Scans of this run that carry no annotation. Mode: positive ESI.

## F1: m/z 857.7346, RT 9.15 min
<mz_values>226.9543 855.6407 265.9606 855.6008 854.6176 158.9626 362.9331 430.9078 573.3359 854.1049 345.2241 577.3909 119.1040 214.9834 727.5050 836.1987 134.9970 168.8831</mz_values>
<intensity_values>100 88 80 74 65 62 52 52 48 48 44 44 44 43 43 42 41 41</intensity_values>

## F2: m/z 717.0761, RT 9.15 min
<mz_values>715.5243 714.5674 226.9521 714.5169 713.5593 231.1960 403.2373 115.1123 243.1738 379.9174 173.1546 401.2455 517.3571 444.3068 214.1548 443.4019 96.9067 175.1359</mz_values>
<intensity_values>100 84 72 71 64 49 46 45 42 42 37 31 30 29 28 28 27 27</intensity_values>

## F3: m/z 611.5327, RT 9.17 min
<mz_values>609.4521 301.1547 589.7358 590.0810 445.9508 343.2223 132.9804 135.0107 609.0459 388.2430 262.2548 162.9457 279.9861 327.2255 609.4148 205.1185 311.3086 609.5082</mz_values>
<intensity_values>100 53 49 48 47 46 45 43 42 41 41 40 40 40 40 39 39 39</intensity_values>

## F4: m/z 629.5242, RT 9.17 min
<mz_values>317.1724 191.0300 345.2096 559.3757 560.4176 347.2179 226.9524 318.1827 141.9911 626.5099 627.6031 627.4647 173.0377 544.8975 569.4404 487.3160 626.7416 335.2527</mz_values>
<intensity_values>100 60 46 39 29 26 26 24 23 23 21 21 20 20 20 19 18 18</intensity_values>

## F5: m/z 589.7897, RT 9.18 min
<mz_values>587.5492 522.4260 587.4529 587.4197 518.3569 218.9225 226.9516 584.1064 276.1627 537.3668 399.3114 539.4431 284.2781 556.3905 291.1929 306.7885 560.3611 313.2730</mz_values>
<intensity_values>100 94 93 83 78 67 66 61 59 59 54 54 53 53 52 51 51 49</intensity_values>

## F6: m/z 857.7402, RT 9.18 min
<mz_values>158.9618 728.5063 265.9633 226.9508 598.4042 501.2937 543.2911 855.5954 217.0787 507.3620 709.5876 243.9483 353.2264 141.0496 571.3495 576.4230 173.0350 228.9563</mz_values>
<intensity_values>100 99 85 84 73 66 65 63 61 58 56 54 54 53 53 52 51 50</intensity_values>

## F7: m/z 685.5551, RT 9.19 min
<mz_values>401.2304 402.2352 682.5269 667.1343 226.9464 377.2311 403.2373 681.5279 361.2450 271.1548 292.1880 106.9684 298.3351 399.2173 629.4678 228.1386 343.2027 682.9764</mz_values>
<intensity_values>100 35 15 10 7 7 6 6 5 5 4 4 4 3 3 3 3 3</intensity_values>

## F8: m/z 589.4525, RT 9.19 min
<mz_values>163.1108 550.4728 583.8950 587.4127 517.3615 586.4205 226.9568 306.1758 331.2315 587.4718 275.1591 456.8510 109.1014 349.1979 477.2589 335.2272 216.9161 252.9643</mz_values>
<intensity_values>100 68 62 60 59 51 51 51 51 51 49 49 48 48 48 47 44 43</intensity_values>

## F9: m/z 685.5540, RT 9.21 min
<mz_values>401.2292 402.2342 682.5369 361.2411 129.9883 683.5374 226.9446 403.2360 345.1963 660.7807 107.9662 190.9114 159.9642 545.8456 404.1982 377.8636 429.2685 261.1483</mz_values>
<intensity_values>100 29 15 8 8 8 7 6 6 5 5 5 5 5 5 4 4 4</intensity_values>

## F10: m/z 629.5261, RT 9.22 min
<mz_values>317.1722 318.1786 347.2200 626.4785 627.4834 226.9463 619.7417 237.0179 307.0639 345.2022 318.2426 375.2409 320.2025 609.4733 289.1741 373.2347 610.8879 168.1085</mz_values>
<intensity_values>100 42 23 21 20 15 12 12 12 11 11 11 11 10 10 10 10 10</intensity_values>

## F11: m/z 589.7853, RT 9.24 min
<mz_values>226.9481 521.4165 587.5403 587.4486 587.4062 261.1491 115.1162 420.3677 517.1074 586.4101 129.9841 333.2178 412.3903 522.9890 412.0108 262.1353 334.2044 559.9086</mz_values>
<intensity_values>100 68 60 55 48 48 45 44 44 44 41 41 41 40 38 36 36 36</intensity_values>

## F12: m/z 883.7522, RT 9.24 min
<mz_values>226.9498 158.9603 631.4191 632.4207 881.5975 881.6624 629.3918 630.4016 163.0775 205.0869 615.4050 466.8030 627.3932 659.4904 749.0438 881.3081 566.8895 351.0504</mz_values>
<intensity_values>100 81 60 57 53 51 49 41 37 37 37 34 32 32 32 32 31 31</intensity_values>

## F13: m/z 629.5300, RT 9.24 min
<mz_values>317.1711 627.4598 347.2162 319.1853 375.2498 226.9460 345.2082 348.2211 553.6866 603.8054 628.0109 315.1492 335.2595 349.2643 337.2468 360.2154 260.0981 621.2964</mz_values>
<intensity_values>100 36 28 20 19 16 16 16 15 13 13 13 13 13 11 11 11 11</intensity_values>

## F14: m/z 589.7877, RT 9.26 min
<mz_values>261.1487 587.4559 226.9493 77.9170 249.9309 129.9866 151.0796 584.2028 270.9613 569.0183 586.4206 365.3215 585.4290 173.1659 558.4142 586.9119 319.2211 337.1050</mz_values>
<intensity_values>100 74 42 32 30 29 29 29 27 27 27 26 26 26 26 26 25 25</intensity_values>

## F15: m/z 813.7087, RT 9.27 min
<mz_values>811.8411 129.9843 265.9623 529.3086 811.6472 501.2617 811.5847 791.1074 811.5677 811.6041 503.2829 313.0584 355.1052 727.9968 375.2422 305.9881 513.3258 158.9683</mz_values>
<intensity_values>100 82 82 69 69 63 63 53 53 53 52 51 50 47 45 44 44 43</intensity_values>

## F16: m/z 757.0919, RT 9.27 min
<mz_values>755.5465 226.9516 473.2836 362.9266 431.2642 265.9660 753.6057 259.1309 147.1845 251.1364 403.7865 748.3759 294.9342 753.5899 223.1384 726.0451 167.0891 499.3577</mz_values>
<intensity_values>100 47 35 32 32 31 31 25 24 23 23 23 22 22 22 22 21 21</intensity_values>

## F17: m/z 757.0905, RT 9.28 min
<mz_values>755.5244 226.9508 754.6117 158.9612 753.5851 753.5252 646.4895 362.9357 473.2791 755.3004 754.5709 753.0312 720.2482 755.4479 403.7224 265.9626 430.9100 754.5104</mz_values>
<intensity_values>100 36 31 28 27 26 24 23 23 23 23 23 22 21 20 19 19 19</intensity_values>

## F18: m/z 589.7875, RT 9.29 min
<mz_values>587.5233 587.4630 275.1520 587.9072 303.1911 226.9465 525.3961 481.9796 533.3730 266.9873 581.2647 586.8317 483.1198 386.0598 586.3771 566.2560 573.9478 586.4423</mz_values>
<intensity_values>100 81 70 62 60 55 50 48 43 42 42 42 40 39 39 38 38 37</intensity_values>

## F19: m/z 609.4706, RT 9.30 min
<mz_values>589.7414 606.4183 606.9277 265.9574 197.9828 296.3463 590.0666 226.9504 589.3736 136.0061 607.7805 135.1170 379.1711 605.4932 381.1990 320.8610 118.0665 158.9647</mz_values>
<intensity_values>100 87 72 67 63 61 61 60 59 55 55 54 54 54 52 51 49 49</intensity_values>

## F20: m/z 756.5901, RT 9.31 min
<mz_values>365.1386 753.5831 226.9529 754.4993 754.5728 265.9614 107.9674 684.4338 437.2119 430.9220 739.5054 743.9843 651.9241 752.1982 221.9718 436.2395 667.1321 690.1998</mz_values>
<intensity_values>100 99 67 53 52 42 39 39 38 37 36 36 35 34 34 33 33 33</intensity_values>

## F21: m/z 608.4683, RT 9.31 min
<mz_values>589.3898 129.9893 265.9608 348.2187 263.2597 365.1317 541.3456 590.0599 268.2650 354.6619 450.7580 476.3238 355.2351 269.1255 269.1679 315.2956 335.2666 353.2328</mz_values>
<intensity_values>100 92 82 80 70 67 60 59 56 56 55 55 53 52 52 52 52 52</intensity_values>

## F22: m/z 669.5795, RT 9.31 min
<mz_values>667.1306 666.7899 667.4656 385.2367 226.9509 361.2290 667.5469 667.7900 666.9524 283.2761 666.4484 666.5464 413.2907 403.2458 311.2928 158.9619 197.9786 123.0132</mz_values>
<intensity_values>100 96 75 47 46 42 42 42 42 36 32 32 31 31 30 25 25 24</intensity_values>

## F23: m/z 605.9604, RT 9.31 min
<mz_values>347.2166 265.9616 603.4558 129.9877 226.9480 348.2372 603.5159 153.1269 603.7311 401.9416 158.9647 369.2456 602.2418 378.2915 195.1127 604.3832 602.4627 603.3917</mz_values>
<intensity_values>100 95 51 50 37 33 23 23 22 21 21 21 21 20 20 20 19 19</intensity_values>

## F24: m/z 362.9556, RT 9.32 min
<mz_values>158.9655 226.9496 163.0849 243.1068 361.2235 159.9737 361.3290 106.0589 288.6999 361.1967 237.1120 226.9800 227.0279 209.1130 348.2091 147.1454 62.0925 90.9784</mz_values>
<intensity_values>100 82 40 40 27 23 22 22 20 20 20 20 20 19 19 18 18 17</intensity_values>

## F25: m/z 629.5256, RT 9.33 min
<mz_values>317.1707 318.1795 347.2181 627.5120 627.0728 78.0483 131.0834 65.9699 214.1695 627.4302 303.1411 259.1696 567.4374 589.4075 293.0237 301.2122 597.4586 627.9246</mz_values>
<intensity_values>100 18 11 10 7 6 6 6 6 6 6 5 5 5 5 5 5 5</intensity_values>

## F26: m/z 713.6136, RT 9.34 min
<mz_values>711.4929 711.5632 431.2742 430.2779 226.9508 711.0089 709.5582 585.4169 361.2289 427.2400 273.1758 501.3825 710.4803 415.2007 459.2697 693.1331 694.1282 98.0883</mz_values>
<intensity_values>100 83 75 70 63 61 58 52 49 48 47 46 46 45 45 45 45 44</intensity_values>

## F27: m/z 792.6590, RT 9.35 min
<mz_values>757.0277 756.5253 757.5294 129.9853 158.9639 789.0925 226.9526 723.4676 482.3001 789.5775 536.6508 217.0722 483.2831 251.0851 359.2869 661.4647 320.8778 341.2274</mz_values>
<intensity_values>100 82 79 24 20 15 15 14 13 11 11 10 10 10 10 10 10 10</intensity_values>

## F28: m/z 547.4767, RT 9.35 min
<mz_values>263.1602 405.4091 252.1260 277.1906 352.3252 153.8167 198.9450 429.2238 281.2244 514.6991 360.7357 233.0751 223.0396 528.3589 195.0627 323.3440 129.9930 264.1661</mz_values>
<intensity_values>100 18 14 14 14 13 13 13 12 12 12 12 12 12 11 11 10 10</intensity_values>

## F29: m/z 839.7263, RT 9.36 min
<mz_values>226.9519 158.9660 362.9243 430.9217 265.9594 227.9497 513.3240 129.9892 757.0286 294.9341 585.3455 370.2397 679.7804 835.6119 804.5597 837.6096 553.3649 226.8721</mz_values>
<intensity_values>100 52 37 37 22 20 20 19 18 18 17 15 15 15 14 14 14 14</intensity_values>

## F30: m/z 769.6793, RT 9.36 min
<mz_values>226.9524 262.2545 158.9630 767.5304 487.3008 485.2863 572.5327 362.9260 353.2267 767.0311 489.2911 420.8727 449.2815 158.9392 223.1317 165.0895 473.9008 343.2655</mz_values>
<intensity_values>100 51 44 23 23 21 21 19 19 18 17 16 16 15 14 14 14 14</intensity_values>

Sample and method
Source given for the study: LapTop
Instrument: maXis
Study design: 47 runs from 96-well plate positions, measured on a maXis instrument.
Title: LapTop v2
Accession: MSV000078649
